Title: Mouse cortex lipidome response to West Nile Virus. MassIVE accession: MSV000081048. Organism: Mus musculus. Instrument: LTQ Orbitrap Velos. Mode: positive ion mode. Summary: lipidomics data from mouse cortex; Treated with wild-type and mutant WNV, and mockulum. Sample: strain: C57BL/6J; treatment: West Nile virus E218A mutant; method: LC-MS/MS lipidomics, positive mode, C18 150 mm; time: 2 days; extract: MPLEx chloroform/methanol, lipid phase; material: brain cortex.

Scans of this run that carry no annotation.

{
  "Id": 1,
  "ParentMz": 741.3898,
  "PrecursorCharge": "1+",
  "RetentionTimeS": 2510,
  "peakList": {"599.5380": 14,"600.7039": 19,"642.7146": 14,"643.6545": 12,"678.4167": 100,"681.4564": 74,"682.6450": 9,"696.7344": 8,"723.6904": 33,"724.6198": 15}
}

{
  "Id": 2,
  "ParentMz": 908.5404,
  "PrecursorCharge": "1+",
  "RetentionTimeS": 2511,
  "peakList": {"649.6365": 10,"650.5338": 62,"723.6434": 7,"724.6669": 17,"725.6710": 100,"812.6982": 6,"823.5146": 13,"824.8481": 4,"825.5190": 6,"892.7837": 6}
}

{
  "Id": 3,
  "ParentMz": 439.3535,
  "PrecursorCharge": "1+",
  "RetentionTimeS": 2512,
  "peakList": {"283.2736": 11,"325.0568": 18,"357.3389": 100,"379.0197": 30,"381.2309": 14,"383.2386": 46,"384.3321": 20,"394.4423": 31,"421.3417": 46,"422.2946": 22}
}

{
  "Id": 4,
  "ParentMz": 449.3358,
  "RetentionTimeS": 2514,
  "peakList": {"295.3239": 11,"303.2112": 10,"309.1420": 11,"310.2599": 12,"390.1958": 11,"393.1536": 14,"404.0993": 13,"421.6626": 16,"431.3094": 100,"433.0469": 10}
}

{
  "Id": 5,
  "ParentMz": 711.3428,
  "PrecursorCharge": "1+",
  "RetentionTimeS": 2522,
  "peakList": {"267.2884": 5,"613.0077": 6,"613.6564": 5,"692.6786": 11,"694.3370": 100}
}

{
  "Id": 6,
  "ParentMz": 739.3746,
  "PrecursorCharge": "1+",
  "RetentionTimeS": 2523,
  "peakList": {"375.2373": 29,"597.5984": 28,"641.5948": 85,"675.7834": 24,"680.5573": 82,"693.8376": 33,"694.5552": 82,"695.5106": 25,"720.7772": 25,"721.6473": 100}
}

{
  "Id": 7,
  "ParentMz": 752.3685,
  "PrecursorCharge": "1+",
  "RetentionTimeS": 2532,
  "peakList": {"183.9918": 34,"496.4316": 19,"610.7083": 23,"611.6373": 29,"631.6840": 19,"653.6948": 100,"654.6927": 31,"692.7656": 27,"733.8224": 30,"734.6573": 22}
}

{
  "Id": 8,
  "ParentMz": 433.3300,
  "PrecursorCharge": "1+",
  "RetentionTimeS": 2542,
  "peakList": {"99.1375": 8,"127.0692": 40,"141.1457": 34,"149.0628": 10,"275.1303": 100,"289.1855": 85,"293.2441": 16,"307.2441": 15,"320.9382": 69,"322.9380": 43}
}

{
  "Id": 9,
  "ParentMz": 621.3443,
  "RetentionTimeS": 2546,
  "peakList": {"161.1062": 5,"225.0637": 19,"229.1393": 11,"238.9824": 18,"295.2092": 6,"337.1938": 12,"415.1592": 100,"433.2065": 10,"509.1085": 6,"565.3680": 39}
}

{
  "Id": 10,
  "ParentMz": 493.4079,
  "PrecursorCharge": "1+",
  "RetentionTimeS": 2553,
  "peakList": {"433.4199": 7,"434.3817": 4,"435.2148": 7,"448.4356": 100,"449.2963": 6,"475.5439": 22,"476.3222": 5}
}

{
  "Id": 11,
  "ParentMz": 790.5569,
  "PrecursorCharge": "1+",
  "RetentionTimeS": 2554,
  "peakList": {"184.1068": 60,"468.2589": 28,"519.7485": 59,"605.7953": 23,"649.6545": 100,"684.3468": 29,"692.6173": 43,"733.4644": 24,"747.7863": 47,"772.6688": 86}
}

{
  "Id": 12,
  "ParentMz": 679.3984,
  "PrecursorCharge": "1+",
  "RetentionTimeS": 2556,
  "peakList": {"304.2961": 68,"408.8784": 70,"526.3361": 59,"531.3311": 75,"567.4884": 95,"581.5967": 66,"594.1766": 71,"619.8239": 100,"643.7028": 58,"662.0987": 65}
}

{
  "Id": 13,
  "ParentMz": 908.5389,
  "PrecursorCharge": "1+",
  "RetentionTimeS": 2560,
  "peakList": {"282.9562": 5,"646.5251": 10,"647.5588": 16,"648.5200": 16,"723.5841": 100}
}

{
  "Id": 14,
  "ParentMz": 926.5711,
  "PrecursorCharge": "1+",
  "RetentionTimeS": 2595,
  "peakList": {"92.8637": 4,"279.0108": 4,"286.9904": 16,"475.2708": 4,"509.2032": 23,"510.2046": 5,"511.2148": 12,"520.8992": 5,"824.1258": 4,"839.4568": 100}
}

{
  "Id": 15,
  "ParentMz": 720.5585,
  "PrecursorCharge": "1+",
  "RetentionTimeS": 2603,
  "peakList": {"91.0890": 5,"175.1633": 5,"184.0729": 100,"203.0117": 5,"513.7296": 6,"577.5192": 14,"663.4536": 6,"667.2706": 5,"677.1346": 5}
}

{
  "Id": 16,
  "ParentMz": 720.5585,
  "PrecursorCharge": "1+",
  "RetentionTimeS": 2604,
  "peakList": {"350.9282": 23,"430.3849": 18,"433.3924": 18,"447.4283": 15,"451.4564": 20,"545.3659": 30,"623.5966": 20,"665.6517": 15,"694.5491": 38,"720.5614": 100}
}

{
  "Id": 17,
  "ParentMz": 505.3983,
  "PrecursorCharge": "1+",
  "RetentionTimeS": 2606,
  "peakList": {"301.3266": 13,"318.2439": 11,"407.3460": 13,"419.2638": 17,"445.3733": 22,"447.3012": 17,"460.4495": 32,"487.4650": 100,"488.3158": 21,"489.0583": 13}
}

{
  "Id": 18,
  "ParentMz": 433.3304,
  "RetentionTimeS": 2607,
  "peakList": {"98.9841": 100,"149.0230": 12,"170.0961": 6,"208.0695": 20,"208.9528": 8,"210.9498": 10,"292.2992": 5,"350.2412": 34,"416.2887": 33}
}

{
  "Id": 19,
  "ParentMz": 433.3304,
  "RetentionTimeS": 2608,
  "peakList": {"208.2253": 14,"208.9673": 6,"210.8242": 14,"275.0109": 10,"289.1443": 13,"318.9260": 8,"320.9086": 100,"322.8753": 76,"350.3145": 22,"416.2882": 22}
}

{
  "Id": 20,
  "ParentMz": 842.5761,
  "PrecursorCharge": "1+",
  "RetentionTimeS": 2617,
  "peakList": {"184.0562": 12,"313.3648": 11,"506.4212": 7,"524.5527": 19,"622.4097": 100,"625.5645": 12,"648.5314": 7,"662.5630": 33,"806.5325": 13,"824.6379": 59}
}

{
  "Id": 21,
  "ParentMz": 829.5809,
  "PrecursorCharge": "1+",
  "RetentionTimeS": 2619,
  "peakList": {"124.9995": 5,"184.0728": 98,"185.0762": 14,"219.1739": 100}
}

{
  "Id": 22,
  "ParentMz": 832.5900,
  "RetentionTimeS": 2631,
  "peakList": {"184.0822": 49,"207.9426": 9,"219.1500": 45,"220.1869": 53,"221.2407": 18,"646.7388": 9,"647.5603": 100,"691.7003": 12,"734.5685": 9,"745.7430": 22}
}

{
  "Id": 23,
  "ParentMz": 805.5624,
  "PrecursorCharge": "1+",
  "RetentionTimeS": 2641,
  "peakList": {"184.1038": 13,"370.3464": 51,"588.4430": 100,"620.7152": 29,"707.6157": 16,"731.6956": 10,"743.8740": 13,"745.3938": 7,"763.6288": 9,"787.7568": 98}
}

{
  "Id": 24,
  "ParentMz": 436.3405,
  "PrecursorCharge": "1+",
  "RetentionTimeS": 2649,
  "peakList": {"98.9842": 100,"136.9580": 4,"149.0232": 15,"153.0729": 4,"154.1226": 8,"172.1693": 14,"210.9511": 8,"212.9478": 8,"234.0123": 4,"251.0461": 11}
}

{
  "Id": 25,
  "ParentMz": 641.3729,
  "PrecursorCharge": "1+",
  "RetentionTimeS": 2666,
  "peakList": {"147.1041": 22,"265.1806": 16,"341.3253": 100,"359.4246": 37,"369.3115": 20,"395.6739": 27,"508.3827": 34,"585.3846": 72,"605.8367": 19,"609.4839": 27}
}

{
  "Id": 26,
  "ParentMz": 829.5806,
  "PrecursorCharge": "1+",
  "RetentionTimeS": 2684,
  "peakList": {"124.9996": 7,"184.0728": 100,"185.0767": 11,"219.1736": 38}
}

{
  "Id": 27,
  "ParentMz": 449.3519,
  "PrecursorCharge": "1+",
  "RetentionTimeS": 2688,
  "peakList": {"100.1064": 12,"141.1068": 90,"142.1648": 45,"143.1039": 15,"289.1515": 34,"290.1410": 88,"291.1436": 100,"308.1560": 19,"309.2491": 57,"431.4718": 22}
}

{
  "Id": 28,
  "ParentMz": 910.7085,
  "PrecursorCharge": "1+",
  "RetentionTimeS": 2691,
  "peakList": {"283.0731": 13,"284.0412": 10,"648.5634": 48,"649.5453": 56,"650.6275": 94,"724.9357": 8,"725.6719": 100,"823.6788": 8,"850.0632": 6,"892.4332": 16}
}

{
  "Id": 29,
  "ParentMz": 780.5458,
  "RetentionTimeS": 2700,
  "peakList": {"184.0728": 100,"185.0475": 18,"190.0199": 5,"595.6396": 4,"639.7396": 15,"735.7189": 6}
}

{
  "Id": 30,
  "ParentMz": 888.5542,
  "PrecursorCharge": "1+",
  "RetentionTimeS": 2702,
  "peakList": {"566.4680": 12,"604.2792": 9,"623.5912": 12,"626.6799": 7,"628.4663": 100,"649.8496": 14,"701.6991": 8,"791.7026": 8,"859.7878": 9,"870.8534": 21}
}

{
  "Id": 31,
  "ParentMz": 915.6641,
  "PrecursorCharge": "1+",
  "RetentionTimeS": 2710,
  "peakList": {"255.1821": 15,"469.4702": 100,"588.1052": 19,"623.8922": 18,"672.5570": 15,"673.4596": 83,"733.4204": 18,"866.8717": 19,"897.5770": 47,"898.8286": 31}
}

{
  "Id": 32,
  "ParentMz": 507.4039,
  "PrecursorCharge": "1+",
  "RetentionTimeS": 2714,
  "peakList": {"151.1737": 43,"184.1106": 18,"305.3082": 48,"373.3562": 57,"397.3412": 55,"451.4383": 25,"471.4584": 100,"477.4461": 48,"489.6973": 49,"493.0468": 62}
}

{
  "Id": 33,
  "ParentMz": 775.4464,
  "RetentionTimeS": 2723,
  "peakList": {"184.0179": 28,"525.3082": 19,"569.1837": 65,"613.7613": 54,"677.5364": 99,"716.6382": 51,"757.7098": 100,"758.5375": 10}
}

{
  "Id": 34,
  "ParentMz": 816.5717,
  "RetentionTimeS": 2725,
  "peakList": {"198.8944": 45,"512.6127": 11,"537.4221": 13,"560.3411": 32,"599.5656": 100,"600.4545": 29,"639.6210": 27,"654.6676": 19,"771.5604": 11,"773.7444": 19}
}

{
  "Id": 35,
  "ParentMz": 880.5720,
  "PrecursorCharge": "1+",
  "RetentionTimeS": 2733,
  "peakList": {"184.0089": 100,"184.9719": 20,"186.0721": 5,"695.5862": 18,"708.5704": 9}
}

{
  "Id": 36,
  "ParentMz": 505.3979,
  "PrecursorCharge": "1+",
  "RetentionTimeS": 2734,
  "peakList": {"160.9919": 5,"301.1935": 8,"325.1739": 5,"363.4359": 14,"435.4118": 8,"460.3810": 100,"463.4857": 6,"487.4352": 42,"488.4630": 30,"489.1168": 25}
}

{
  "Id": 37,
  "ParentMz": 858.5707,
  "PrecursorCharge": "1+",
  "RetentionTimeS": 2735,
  "peakList": {"120.9655": 13,"160.0831": 4,"184.0728": 34,"207.8352": 5,"207.9975": 100,"455.9377": 5,"504.0002": 4,"651.5317": 8,"673.5135": 35,"820.4954": 4}
}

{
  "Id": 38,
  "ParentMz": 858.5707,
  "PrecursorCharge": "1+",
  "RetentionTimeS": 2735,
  "peakList": {"207.9840": 18,"599.6382": 10,"649.4530": 8,"651.6610": 17,"673.6344": 100,"674.2515": 17,"760.6393": 29,"771.6074": 95,"841.5665": 19,"842.9747": 10}
}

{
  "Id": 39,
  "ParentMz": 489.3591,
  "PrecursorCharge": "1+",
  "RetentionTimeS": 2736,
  "peakList": {"206.0687": 6,"208.1142": 6,"350.3608": 47,"388.2546": 13,"406.2720": 21,"471.3784": 71,"472.3721": 100,"473.1247": 8}
}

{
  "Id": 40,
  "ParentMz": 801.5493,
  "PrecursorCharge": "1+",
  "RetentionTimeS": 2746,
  "peakList": {"382.1998": 99,"383.1861": 64,"576.7657": 58,"618.4795": 55,"652.6014": 66,"703.9296": 91,"742.7028": 38,"758.5049": 93,"783.8182": 100}
}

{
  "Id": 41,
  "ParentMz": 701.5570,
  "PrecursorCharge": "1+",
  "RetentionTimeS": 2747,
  "peakList": {"184.0021": 100,"683.6401": 12}
}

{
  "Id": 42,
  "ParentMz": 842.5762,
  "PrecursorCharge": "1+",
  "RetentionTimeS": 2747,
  "peakList": {"146.9816": 69,"184.0728": 100,"218.0192": 14,"251.8679": 8,"509.2062": 13,"510.2037": 12,"514.2446": 14,"526.5485": 8,"623.2612": 7,"718.4864": 70}
}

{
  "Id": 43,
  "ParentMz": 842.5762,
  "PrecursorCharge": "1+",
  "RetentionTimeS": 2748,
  "peakList": {"717.5952": 5,"718.5623": 100,"719.6113": 7,"783.4995": 8,"800.0844": 7}
}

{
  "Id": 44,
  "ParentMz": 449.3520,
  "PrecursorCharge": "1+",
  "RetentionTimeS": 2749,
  "peakList": {"141.0316": 42,"142.0659": 34,"143.1562": 9,"169.0610": 9,"289.1319": 35,"290.2130": 82,"291.2113": 100,"308.2073": 9,"309.1969": 22,"431.4025": 16}
}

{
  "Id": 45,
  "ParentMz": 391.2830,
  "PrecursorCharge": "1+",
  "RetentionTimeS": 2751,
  "peakList": {"149.0735": 64,"195.1899": 60,"208.0406": 23,"261.0551": 18,"279.2710": 100,"328.3002": 22,"332.3406": 50,"335.2337": 18,"349.2705": 68,"372.3755": 15}
}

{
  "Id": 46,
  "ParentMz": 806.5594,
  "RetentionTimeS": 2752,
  "peakList": {"183.9779": 100,"184.9830": 21,"186.0699": 8,"207.9576": 7,"370.3303": 6,"588.4692": 16,"621.5433": 12,"665.6311": 43,"708.5916": 5,"788.6481": 8}
}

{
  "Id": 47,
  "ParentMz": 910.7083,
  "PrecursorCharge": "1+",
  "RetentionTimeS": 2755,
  "peakList": {"209.0893": 24,"463.3180": 25,"628.4453": 32,"629.1171": 19,"650.6127": 40,"727.3684": 100,"727.9808": 40,"812.4659": 49,"823.6592": 37,"864.9869": 49}
}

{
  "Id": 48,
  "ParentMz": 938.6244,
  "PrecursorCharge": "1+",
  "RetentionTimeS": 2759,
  "peakList": {"550.4495": 8,"670.6631": 7,"753.6420": 8,"793.5697": 100,"794.2678": 9,"851.4712": 51,"853.6241": 11,"880.5481": 9,"920.5275": 24,"921.5573": 8}
}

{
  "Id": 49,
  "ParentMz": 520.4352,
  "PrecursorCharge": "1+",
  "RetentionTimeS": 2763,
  "peakList": {"362.3534": 9,"433.3488": 10,"446.3478": 13,"457.2974": 23,"462.3203": 10,"474.3403": 13,"475.2434": 32,"490.3151": 9,"502.2093": 50,"503.4374": 100}
}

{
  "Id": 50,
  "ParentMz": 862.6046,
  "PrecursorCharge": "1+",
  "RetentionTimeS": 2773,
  "peakList": {"675.6302": 13,"677.6130": 100,"764.5891": 47,"775.6090": 50,"777.0873": 18,"803.5629": 42,"804.4816": 10,"830.2592": 16,"844.7230": 18,"862.5988": 27}
}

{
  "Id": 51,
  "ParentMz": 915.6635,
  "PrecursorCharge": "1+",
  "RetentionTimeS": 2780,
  "peakList": {"287.0400": 9,"469.3765": 100,"610.7454": 8,"753.6720": 5,"818.7737": 4,"870.7023": 5,"897.5938": 8}
}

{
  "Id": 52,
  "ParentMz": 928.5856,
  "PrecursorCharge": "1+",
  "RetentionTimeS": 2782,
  "peakList": {"286.9899": 8,"509.2023": 25,"513.2349": 19,"841.4722": 100}
}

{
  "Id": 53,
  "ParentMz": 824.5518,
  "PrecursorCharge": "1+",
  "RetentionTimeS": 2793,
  "peakList": {"184.0432": 100,"504.5612": 16,"558.3628": 24,"582.4341": 14,"639.6357": 17,"726.3970": 17,"765.6643": 39,"781.4871": 14,"805.9382": 19,"806.6580": 47}
}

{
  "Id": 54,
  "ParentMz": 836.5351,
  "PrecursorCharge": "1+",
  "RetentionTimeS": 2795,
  "peakList": {"649.8114": 6,"650.6431": 10,"651.6851": 100,"738.7426": 15,"749.5874": 21}
}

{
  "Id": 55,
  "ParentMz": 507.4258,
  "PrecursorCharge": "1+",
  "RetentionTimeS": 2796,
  "peakList": {"225.0357": 18,"231.2571": 7,"235.2493": 11,"252.9522": 7,"417.4433": 13,"419.3817": 8,"447.4908": 8,"462.4152": 100,"471.4377": 7,"489.4997": 37}
}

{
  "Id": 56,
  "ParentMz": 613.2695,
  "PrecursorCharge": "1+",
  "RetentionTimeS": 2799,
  "peakList": {"239.1479": 37,"339.9917": 18,"596.2498": 100}
}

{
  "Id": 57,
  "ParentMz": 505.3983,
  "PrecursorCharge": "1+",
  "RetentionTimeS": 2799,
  "peakList": {"285.0218": 4,"364.2696": 5,"393.9714": 9,"447.5083": 7,"459.4322": 20,"460.3328": 100,"469.4425": 12,"477.4752": 12,"487.5498": 61,"488.8615": 10}
}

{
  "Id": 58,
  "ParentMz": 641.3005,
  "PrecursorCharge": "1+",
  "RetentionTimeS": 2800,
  "peakList": {"181.1038": 28,"355.2683": 76,"479.8847": 13,"517.6097": 42,"623.7733": 69,"636.2313": 100}
}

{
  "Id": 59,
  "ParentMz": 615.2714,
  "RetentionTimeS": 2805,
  "peakList": {"239.2782": 21,"240.2800": 5,"241.2514": 5,"342.0074": 12,"598.1964": 100}
}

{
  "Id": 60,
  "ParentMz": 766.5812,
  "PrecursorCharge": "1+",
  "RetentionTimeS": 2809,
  "peakList": {"341.3386": 9,"625.5697": 100,"626.2864": 5,"748.6378": 5,"749.6210": 10}
}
